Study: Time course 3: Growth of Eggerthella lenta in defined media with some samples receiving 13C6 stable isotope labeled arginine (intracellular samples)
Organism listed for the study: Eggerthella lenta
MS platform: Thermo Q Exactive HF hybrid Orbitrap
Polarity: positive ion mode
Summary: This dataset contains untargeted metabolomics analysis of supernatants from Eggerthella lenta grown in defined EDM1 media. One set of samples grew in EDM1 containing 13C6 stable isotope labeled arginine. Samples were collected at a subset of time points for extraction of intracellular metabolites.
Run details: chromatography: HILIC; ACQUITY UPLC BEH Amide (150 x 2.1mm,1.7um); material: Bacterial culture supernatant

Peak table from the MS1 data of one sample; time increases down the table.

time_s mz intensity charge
441 502.0799 9.1e4 -
441 271.9655 8.8e4 -
441 150.5761 8.0e4 -
441 287.9392 7.7e4 -
441 105.0370 6.9e4 -
441 214.1294 6.0e4 -
441 172.0402 5.9e4 -
441 90.0374 5.5e4 -
441 523.0541 5.3e4 -
441 149.5411 4.9e4 -
441 504.0794 4.8e4 -
442 214.1087 2.4e5 -
442 214.0671 1.7e5 -
442 196.1615 1.2e5 -
442 377.0115 1.1e5 -
442 214.0567 8.6e4 -
442 107.0704 8.4e4 -
442 248.9751 8.3e4 -
442 152.0478 5.7e4 -
442 379.0067 5.2e4 -
442 159.0267 4.5e4 -
442 63.7734 1.3e5 -
442 221.0926 9.3e4 -
442 63.7744 9.2e4 -
442 148.0430 5.2e4 -
442 139.0503 4.7e4 -
443 214.0476 6.2e4 -
443 256.0948 5.8e4 -
443 239.9542 4.4e4 -
444 77.0389 4.6e5 -
444 122.0813 1.2e5 -
444 102.0914 9.2e4 -
444 77.0374 6.2e4 -
444 114.1278 5.7e4 -
444 245.0045 5.7e4 -
444 214.1190 8.8e4 -
444 126.0663 8.6e4 -
444 156.0769 5.0e4 -
444 138.0662 4.7e4 -
445 196.1803 9.8e4 -
445 196.1783 8.0e4 -
445 103.0866 4.7e4 -
446 210.1243 1.7e5 -
446 182.0816 1.0e5 -
448 159.0765 5.6e4 -
448 159.9694 4.5e4 -
448 172.0970 4.2e4 -
449 122.0635 3.3e5 -
449 194.1179 3.2e5 1
449 105.0370 1.9e5 -
449 136.0619 1.8e5 -
449 259.1480 1.5e5 1
449 101.1074 5.7e4 -
449 213.2073 5.6e4 -
449 214.9775 5.4e4 -
449 182.9853 2.0e5 -
449 60.0446 1.4e5 -
449 129.1023 5.6e4 -
449 118.0886 4.5e4 -
449 172.9566 4.4e4 -
449 231.1027 4.3e4 -
450 70.0652 3.1e5 -
450 100.1121 1.9e5 1
450 132.1043 1.4e5 -
450 122.0965 1.1e5 -
450 184.9853 6.0e4 -
450 96.0445 5.2e4 -
450 105.0699 1.3e5 1
450 214.1223 6.6e4 -
450 197.1678 4.7e4 -
450 141.0659 4.5e4 -
450 214.0536 4.3e4 -
452 124.0871 4.6e5 1
452 198.1768 1.2e5 -
453 214.0296 1.4e5 -
453 128.0820 5.0e4 -
453 147.0896 4.4e4 -
454 210.0591 5.3e4 -
455 198.1769 1.1e5 -
455 215.1053 6.5e4 -
456 98.0601 7.0e5 1
456 89.1074 7.8e4 -
457 231.0911 5.1e5 -
457 158.0195 1.8e5 -
457 240.0956 3.8e5 -
457 363.0906 2.0e5 -
457 294.0325 1.5e5 -
457 253.1158 5.6e4 -
457 84.0445 4.5e4 -
458 165.1314 9.2e4 -
458 119.0857 6.3e4 -
459 123.0443 1.5e5 -
459 74.0239 9.9e4 -
459 158.0965 5.7e4 -
460 136.0758 5.7e5 -
460 165.0549 5.3e5 -
460 362.0200 4.4e5 -
460 363.9968 4.2e5 -
460 115.7183 2.5e5 -
460 211.0693 1.4e5 -
460 262.0776 1.0e5 -
460 499.0653 1.0e5 -
460 430.9143 9.6e4 -
460 435.0709 2.5e5 -
460 503.0585 2.5e5 -
460 116.4250 2.2e5 -
460 230.0376 2.2e5 -
460 438.1570 1.9e5 -
460 571.0454 1.6e5 -
460 362.9265 1.5e5 -
460 73.0777 1.4e5 -
460 431.0780 9.3e4 -
461 298.0252 7.0e5 -
461 158.9643 6.9e5 -
461 116.4225 6.6e5 -
461 367.0832 5.0e5 -
461 501.0423 3.5e5 -
461 431.9844 3.5e5 -
461 572.1159 2.9e5 -
461 640.1028 1.9e5 -
461 118.4474 1.9e5 -
461 499.9721 1.9e5 -
461 218.1518 1.8e5 -
461 189.0871 1.8e5 -
461 569.0303 1.7e5 -
461 501.9875 1.4e5 -
461 366.0130 1.3e5 -
461 503.1175 1.2e5 -
461 606.6441 8.1e4 -
461 115.7203 6.0e5 -
461 64.0160 5.8e5 -
461 504.6632 3.1e5 1
461 504.1288 2.6e5 -
461 574.1918 2.6e5 1
461 157.0974 2.5e5 -
461 538.6565 1.9e5 -
461 643.1884 1.8e5 -
461 709.1610 1.8e5 -
461 117.7267 1.6e5 -
461 562.1939 1.1e5 -
461 536.6412 1.1e5 -
461 369.0986 9.8e4 -
462 329.1533 5.5e5 1
462 77.0389 4.8e5 -
462 143.0817 4.6e5 -
462 331.1688 4.2e5 -
462 218.1138 3.4e5 -
462 710.2309 3.4e5 -
462 201.0872 2.9e5 -
462 639.1578 2.4e5 1
462 68.0497 1.2e5 -
462 433.0551 4.8e5 -
462 502.1132 4.7e5 -
462 502.6480 4.6e5 -
462 104.0706 3.9e5 -
462 570.1007 3.2e5 -
462 492.6644 3.0e5 1
462 311.2333 2.8e5 -
462 500.1360 2.1e5 -
462 641.1726 2.1e5 -
462 640.7012 1.6e5 -
462 572.6795 1.4e5 -
462 121.0649 1.3e5 -
462 503.1496 1.2e5 -
462 104.8945 9.5e4 -
462 71.0732 9.3e4 -
462 103.0542 8.3e4 -
462 71.0623 7.2e4 -
463 573.1868 6.1e5 -
463 503.6559 4.4e5 2
463 708.2159 3.5e5 1
463 491.6576 3.1e5 2
463 480.6663 2.1e5 -
463 299.0956 1.7e5 -
463 707.1447 1.5e5 -
463 776.2020 1.1e5 -
463 200.1645 9.9e4 -
464 154.0266 4.7e5 -
464 275.0981 2.7e5 -
464 176.0087 2.1e5 -
464 390.1614 2.0e5 -
464 180.0746 1.6e5 -
465 116.0496 4.7e5 -
465 133.0320 3.2e5 -
465 92.0370 1.3e5 -
465 104.0530 8.3e4 -
465 197.1665 6.7e4 -
465 184.1336 6.6e4 -
465 116.0935 7.0e5 -
465 77.0389 6.1e5 1
465 214.0707 3.0e5 -
465 142.0040 1.9e5 -
465 221.0507 1.7e5 -
465 102.0913 1.2e5 -
466 161.0923 1.3e5 -
466 214.1191 9.2e4 -
466 146.0924 5.1e4 -
467 148.1122 4.2e4 -
468 214.1482 2.9e5 -
468 186.1493 1.7e5 -
468 86.0601 1.6e5 -
468 100.0394 8.1e4 -
468 128.1183 6.3e4 -
468 209.0923 5.7e4 -
468 237.9780 5.0e4 -
468 148.0428 4.6e4 -
468 95.0492 2.0e5 -
468 215.0428 1.6e5 -
468 259.1483 1.2e5 -
468 252.0454 1.2e5 -
468 139.0980 6.3e4 -
468 213.2074 5.9e4 -
468 214.2047 4.8e4 -
468 173.1284 4.2e4 -
469 144.9823 2.4e5 -
469 88.0758 2.0e5 -
469 88.1121 7.3e4 -
469 60.0639 5.5e4 -
469 99.0917 5.0e4 -
470 189.0692 1.9e5 -
470 196.1583 1.8e5 -
470 160.0428 7.8e4 -
470 217.0980 7.5e4 -
471 104.0707 2.0e5 -
471 214.0641 1.6e5 -
471 118.0945 6.1e4 -
471 190.1230 5.1e4 -
471 160.0607 4.6e4 -
471 77.0389 7.0e5 -
471 241.0911 6.1e5 -
471 148.0969 5.8e5 -
471 219.1086 3.9e5 -
471 233.1123 3.9e5 -
471 214.1451 2.8e5 -
471 60.0446 2.2e5 -
471 202.0820 2.0e5 -
471 196.1785 1.8e5 -
471 132.1076 1.3e5 -
471 130.0976 1.1e5 -
471 159.0765 9.3e4 -
471 178.0906 8.4e4 -
471 222.1452 5.9e4 -
471 85.0761 5.7e4 -
471 233.1219 5.7e4 -
471 150.1278 4.4e4 -
471 218.0115 4.2e4 -
472 127.0504 1.7e5 -
472 132.1069 1.1e5 -
472 146.9804 1.0e5 -
472 214.9776 9.3e4 -
472 172.0971 5.6e4 -
472 86.0979 4.3e4 -
473 214.1499 2.3e5 -
473 250.1779 5.8e4 -
473 189.1347 5.5e4 -
474 231.0912 3.5e5 -
474 214.0344 2.9e5 -
474 172.1528 6.3e4 -
474 165.0638 5.3e4 -
475 198.1768 2.2e5 -
475 184.9854 1.6e5 -
475 494.8124 1.5e5 -
475 134.0812 1.5e5 -
475 218.1531 4.1e4 -
475 116.0659 1.3e5 -
476 196.1798 1.7e5 -
476 198.1956 6.2e4 -
476 214.0314 3.6e5 -
476 214.1089 3.4e5 -
476 214.1156 1.6e5 -
476 124.0871 1.5e5 -
476 162.9071 9.3e4 -
476 186.9813 7.7e4 -
476 60.0558 6.7e4 -
476 219.0481 6.4e4 -
476 196.1870 5.6e4 -
476 128.1072 5.3e4 -
476 133.0992 4.7e4 -
476 209.0922 4.3e4 -
477 139.1231 3.6e5 -
477 214.1459 3.0e5 -
477 111.0918 2.0e5 -
477 201.9837 1.7e5 -
477 158.0235 1.1e5 -
477 562.3437 5.0e4 -
477 134.1177 4.6e4 -
477 155.1180 4.4e4 -
478 142.0977 8.5e4 -
478 180.1501 7.3e4 -
478 139.9881 7.2e4 -
478 343.2121 4.7e4 -
478 140.9971 4.7e4 -
479 170.0945 3.5e5 -
479 198.1769 2.4e5 -
479 124.0758 2.1e5 -
479 214.0603 9.2e4 -
479 78.0422 5.1e4 -
479 213.1042 5.1e4 -
479 94.0653 4.5e4 -
479 96.0808 4.5e4 -
480 106.0499 4.6e4 -
480 153.0681 4.2e4 -
480 169.1056 4.2e5 -
480 169.1039 4.0e5 -
480 169.0564 1.4e5 -
480 169.1135 1.2e5 -
480 214.1190 1.1e5 -
480 125.0711 9.4e4 -
480 148.1081 4.6e4 -
481 158.0242 1.5e5 -
481 151.0866 1.5e5 -
481 211.1064 1.1e5 -
481 132.0770 7.3e4 -
481 214.1223 7.0e4 -
481 169.0815 6.5e4 -
481 169.1155 5.7e4 -
481 198.1956 5.3e4 -
482 169.0894 3.7e5 -
482 169.0906 2.7e5 -
482 261.1448 1.9e5 -
482 134.0190 9.2e4 -
482 169.1395 9.1e4 -
482 152.0634 8.3e4 -
482 200.1916 8.1e4 -
482 211.9624 6.9e4 -
482 147.0224 6.5e4 -
482 158.0813 4.2e4 -
482 132.0961 7.2e4 -
482 234.1152 5.3e4 -
483 70.0653 7.1e5 -
483 224.1502 1.1e5 -
483 197.1678 8.5e4 -
483 214.1347 7.8e4 -
483 98.0713 7.5e4 -
483 140.9959 7.1e4 -
483 213.9753 5.1e4 -
483 215.1089 4.9e4 -
483 213.9680 4.4e4 -
484 97.0397 4.6e4 -
484 147.0766 4.1e5 -
484 215.1048 1.0e5 -
484 169.0591 6.7e4 -
485 169.1072 1.8e5 -
485 107.9669 6.8e4 -
485 143.9592 6.0e4 -
485 113.9638 5.9e4 -
486 198.1769 2.4e5 -
486 154.1088 1.1e5 -
487 116.0657 5.7e4 -
487 214.0431 4.8e4 -
487 150.1127 4.1e4 -
487 368.0581 1.2e5 -
487 214.0535 7.5e4 -
487 118.0812 5.2e4 -
488 196.1522 6.8e4 -
488 159.9694 7.3e4 -
488 136.0217 4.9e4 -
489 214.0704 3.6e5 -
489 60.0446 3.0e5 -
489 214.1123 2.4e5 -
489 61.0399 2.1e5 -
489 214.1286 6.6e4 -
490 199.1305 4.8e5 -
490 215.0429 2.9e5 -
490 214.1450 2.6e5 -
490 177.0694 1.4e5 -
490 219.0909 6.8e4 -
490 189.1235 4.7e5 -
490 129.0660 2.6e5 -
490 100.0217 1.1e5 -
490 148.0428 1.1e5 -
490 189.0693 9.2e4 -
490 147.0223 7.0e4 -
491 196.1615 2.1e5 -
491 249.0171 1.3e5 -
491 238.0744 1.2e5 -
491 174.0875 9.6e4 -
491 117.0679 5.3e4 -
491 75.0567 5.1e4 -
491 248.0092 4.9e4 -
491 112.0870 7.2e5 -
491 304.0361 5.8e5 1
491 164.0296 4.5e5 -
491 412.1017 3.9e5 -
491 214.0351 2.7e5 -
491 434.0836 2.3e5 -
491 103.0521 2.2e5 -
491 414.1023 2.2e5 -
491 120.4359 2.0e5 -
491 158.0217 1.8e5 -
491 119.6966 1.7e5 -
491 98.0602 1.5e5 -
491 232.1409 1.5e5 -
491 95.0605 1.4e5 -
491 85.0285 9.4e4 -
491 129.1023 8.3e4 -
491 530.1525 8.1e4 -
491 292.0353 7.4e4 -
491 197.0899 7.0e4 -
491 246.0407 6.7e4 -
